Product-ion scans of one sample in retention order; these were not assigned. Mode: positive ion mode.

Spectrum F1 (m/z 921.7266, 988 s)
[
88.1144 <1.9>
576.5027 <1.3>
619.5475 <0.5>
621.5636 <0.7>
622.5864 <0.6>
665.4542 <0.6>
879.7252 <0.7>
918.7789 <0.8>
918.8303 <0.6>
921.7281 <100.0>
]

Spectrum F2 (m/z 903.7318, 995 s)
[
601.5156 <6.5>
602.5199 <12.1>
603.5319 <53.4>
604.5353 <100.0>
605.5474 <6.9>
606.5521 <10.5>
886.7891 <7.3>
903.7227 <17.2>
]

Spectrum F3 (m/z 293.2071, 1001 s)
[
88.1141 <15.5>
102.1290 <49.9>
128.9522 <4.4>
168.1147 <6.2>
172.9876 <24.0>
210.1610 <16.8>
233.0435 <7.1>
237.1129 <7.8>
275.2018 <7.5>
293.2079 <100.0>
]

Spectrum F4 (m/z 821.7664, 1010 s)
[
521.4551 <41.5>
522.4583 <74.7>
523.4686 <33.9>
524.4725 <52.2>
547.4690 <49.3>
548.4725 <100.0>
549.4839 <31.6>
550.4890 <65.6>
575.5019 <33.4>
576.5057 <84.3>
]

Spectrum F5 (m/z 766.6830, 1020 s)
[
467.3750 <7.9>
467.4097 <14.0>
493.4207 <23.6>
495.4425 <7.8>
521.4528 <16.7>
549.4862 <16.6>
577.5177 <16.6>
581.5367 <3.0>
749.6563 <1.6>
766.6838 <100.0>
]

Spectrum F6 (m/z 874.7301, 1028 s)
[
575.5021 <100.0>
577.5170 <70.9>
601.5176 <83.6>
603.5303 <18.1>
857.7558 <12.7>
]

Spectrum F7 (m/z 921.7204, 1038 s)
[
88.1143 <1.9>
576.5047 <0.7>
921.7279 <100.0>
]

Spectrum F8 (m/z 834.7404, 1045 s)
[
535.4695 <15.1>
537.4852 <14.7>
547.4749 <3.5>
549.4875 <8.7>
561.4847 <18.7>
563.4971 <10.3>
575.5004 <16.5>
577.5176 <5.1>
589.5108 <4.2>
834.7480 <100.0>
]

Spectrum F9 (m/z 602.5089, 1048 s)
[
88.1140 <35.3>
525.2278 <2.1>
537.2509 <1.4>
602.5178 <100.0>
]

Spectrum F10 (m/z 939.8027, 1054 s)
[
59.0641 <2.0>
617.5098 <1.1>
851.6832 <1.1>
854.7225 <11.7>
857.7482 <8.9>
879.7338 <5.6>
881.7543 <16.6>
895.7151 <1.1>
939.8144 <100.0>
]

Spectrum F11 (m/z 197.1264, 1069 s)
[
67.0613 <6.9>
113.0346 <52.3>
113.0747 <6.7>
136.9272 <12.9>
141.0905 <12.4>
155.0772 <13.7>
155.0847 <26.7>
155.1180 <2.6>
197.1277 <100.0>
]

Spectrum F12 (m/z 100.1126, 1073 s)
[
53.0504 <7.8>
55.0582 <83.4>
55.0787 <3.6>
58.0680 <4.3>
83.0873 <88.8>
100.1143 <100.0>
]

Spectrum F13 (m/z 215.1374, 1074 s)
[
98.9928 <9.2>
113.9482 <4.9>
131.0818 <47.5>
154.9837 <17.2>
173.0948 <12.1>
173.1319 <100.0>
198.1258 <45.4>
]

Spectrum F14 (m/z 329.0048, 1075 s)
[
98.9853 <88.2>
128.9539 <6.8>
174.9869 <5.3>
174.9981 <11.6>
176.9954 <13.5>
250.9961 <32.0>
252.9987 <36.2>
311.2309 <4.2>
312.2252 <4.2>
329.0085 <100.0>
]

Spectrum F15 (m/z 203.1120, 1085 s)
[
82.9985 <90.6>
101.0077 <93.4>
102.9551 <18.8>
128.9532 <48.5>
142.9387 <13.3>
143.0538 <100.0>
161.0999 <37.7>
161.9650 <61.5>
186.0726 <15.2>
203.1113 <53.0>
]

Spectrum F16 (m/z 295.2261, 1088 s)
[
124.0432 <37.6>
162.1006 <46.2>
199.0311 <40.6>
201.0428 <37.2>
204.1099 <50.0>
216.9501 <57.1>
234.9293 <34.5>
253.1575 <69.7>
276.9635 <33.3>
277.2149 <100.0>
]

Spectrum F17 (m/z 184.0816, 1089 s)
[
82.9992 <100.0>
101.0064 <96.3>
101.1210 <14.8>
121.0670 <10.8>
124.0257 <59.3>
142.0870 <11.7>
143.0535 <46.0>
143.0601 <11.8>
161.0668 <25.0>
184.0805 <44.5>
]

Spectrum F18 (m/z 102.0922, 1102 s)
[
58.0696 <10.7>
60.0481 <100.0>
60.0843 <14.3>
74.0976 <6.2>
102.0934 <92.2>
]

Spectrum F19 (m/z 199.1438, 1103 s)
[
93.0698 <12.9>
98.9647 <49.0>
98.9758 <90.5>
116.9519 <10.8>
138.9668 <19.7>
140.0057 <21.7>
157.9753 <100.0>
158.0069 <16.5>
158.0167 <59.3>
180.9778 <22.4>
]

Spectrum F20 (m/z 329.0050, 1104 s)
[
80.9734 <19.6>
98.9845 <100.0>
174.9832 <15.4>
174.9944 <33.3>
176.9843 <15.8>
181.0499 <8.0>
251.0011 <21.9>
253.0000 <27.9>
329.0070 <85.1>
]

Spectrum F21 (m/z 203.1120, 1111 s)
[
61.9304 <9.7>
83.0001 <100.0>
101.0121 <19.3>
101.9767 <16.6>
105.0728 <16.9>
143.0520 <73.8>
184.9719 <11.2>
186.1168 <16.8>
203.1091 <23.5>
]

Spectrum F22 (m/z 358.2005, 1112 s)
[
229.0413 <6.7>
256.9651 <48.6>
313.1425 <4.2>
341.0917 <100.0>
358.2044 <11.3>
]

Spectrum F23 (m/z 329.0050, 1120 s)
[
80.9777 <5.8>
98.9855 <100.0>
128.9543 <4.7>
162.9279 <10.2>
174.9902 <42.4>
176.9905 <24.1>
250.9969 <22.9>
252.9985 <37.0>
269.0754 <6.4>
329.0055 <74.1>
]

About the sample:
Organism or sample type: Homo sapiens
Dose: 1 uM
Time: 7 days
Material: white adipose tissue
Method: positive ion mode
Dataset: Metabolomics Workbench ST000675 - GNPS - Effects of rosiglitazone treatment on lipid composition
